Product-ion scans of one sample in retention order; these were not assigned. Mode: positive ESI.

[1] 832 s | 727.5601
# mz,Relative
725.550,38
727.557,100

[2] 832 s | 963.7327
# mz,Relative
963.726,100
963.895,3
963.971,3

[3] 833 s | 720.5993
# mz,Relative
67.911,5
120.028,5
188.889,5
194.154,5
209.095,5
217.008,6
227.199,91
274.985,6
283.262,100
288.747,6
319.392,6
466.954,5
480.852,6
502.394,5
506.278,5
704.178,5
706.066,5

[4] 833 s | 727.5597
# mz,Relative
725.550,11
727.557,100

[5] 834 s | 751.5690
# mz,Relative
751.567,100
751.735,3

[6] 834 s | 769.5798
# mz,Relative
79.937,1
125.876,1
149.092,1
186.122,1
195.788,1
292.083,1
349.347,1
357.754,1
359.027,1
373.886,1
391.321,1
503.148,1
541.364,2
562.010,1
569.396,1
717.976,1
769.576,100

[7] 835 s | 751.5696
# mz,Relative
751.567,100

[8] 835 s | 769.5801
# mz,Relative
78.112,1
123.912,1
203.023,1
211.776,1
239.940,1
422.766,1
439.967,1
462.444,1
513.338,2
514.344,1
534.733,1
537.073,1
681.977,1
721.963,1
769.577,100

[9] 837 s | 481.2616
# mz,Relative
140.143,4
214.939,3
258.965,5
284.981,65
326.007,4
476.176,3
481.263,100

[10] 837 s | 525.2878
# mz,Relative
205.017,5
258.967,8
284.981,77
329.007,100
401.233,6
445.258,15
481.201,13
505.123,8
523.136,7

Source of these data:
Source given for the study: environmental samples
Mass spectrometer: LTQ Orbitrap Elite
Material: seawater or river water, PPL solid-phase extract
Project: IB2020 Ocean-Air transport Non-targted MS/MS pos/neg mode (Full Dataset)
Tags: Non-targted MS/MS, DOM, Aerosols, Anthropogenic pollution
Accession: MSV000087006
